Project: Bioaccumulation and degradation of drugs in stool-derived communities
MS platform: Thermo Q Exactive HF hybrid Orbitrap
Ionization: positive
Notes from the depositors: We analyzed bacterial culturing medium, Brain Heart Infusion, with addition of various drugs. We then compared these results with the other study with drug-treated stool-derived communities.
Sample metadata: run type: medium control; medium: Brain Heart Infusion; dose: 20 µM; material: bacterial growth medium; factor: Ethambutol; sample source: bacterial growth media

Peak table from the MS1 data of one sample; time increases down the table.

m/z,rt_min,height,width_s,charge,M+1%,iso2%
311.1060,1.86,5.0e5,2,-,-,-
170.0925,1.86,4.4e5,2,-,-,-
246.1450,1.86,4.0e5,2,-,-,-
217.0642,1.86,3.6e5,2,-,-,-
609.3607,1.86,3.5e5,3,-,-,-
156.0769,1.86,4.4e6,3,1,7,-
230.1025,1.86,4.4e6,4,1,10,-
158.0925,1.86,1.8e6,2,-,-,-
272.1283,1.86,8.1e5,2,-,-,-
469.2659,1.86,6.0e5,4,-,-,-
89.0601,1.86,5.1e5,89,-,-,-
212.1030,1.86,5.0e5,7,-,-,-
128.0820,1.86,4.8e5,2,-,-,-
197.1286,1.87,4.0e6,3,1,13,-
151.0755,1.87,2.5e6,3,-,-,-
86.0605,1.87,8.5e5,17,-,-,-
487.2766,1.87,6.2e5,4,-,-,-
198.1126,1.87,5.6e5,3,-,-,-
313.2120,1.87,5.4e5,4,-,-,-
212.0919,1.87,5.1e5,4,-,-,-
510.2925,1.87,4.5e5,3,-,-,-
267.1706,1.87,4.1e5,3,-,-,-
181.0972,1.87,3.8e5,4,-,-,-
248.1129,1.87,3.7e5,3,-,-,-
168.1020,1.88,1.6e6,3,1,14,-
182.0812,1.88,9.8e5,4,-,-,-
270.1894,1.88,6.0e5,6,-,-,-
413.2398,1.88,5.8e5,5,-,-,-
604.2671,1.88,5.4e5,6,-,-,-
233.1861,1.88,2.5e6,3,-,-,-
293.1134,1.88,1.0e6,2,-,-,-
378.2393,1.88,9.7e5,5,1,26,-
261.1236,1.88,8.5e5,4,-,-,-
220.1082,1.88,6.5e5,2,-,-,-
307.1441,1.88,3.8e5,3,-,-,-
90.0554,1.89,3.9e6,5,1,4,-
176.0919,1.89,1.9e6,3,-,-,-
264.1133,1.89,1.1e6,3,-,-,-
126.0551,1.89,8.4e5,13,-,-,-
398.2402,1.89,7.5e5,5,-,-,-
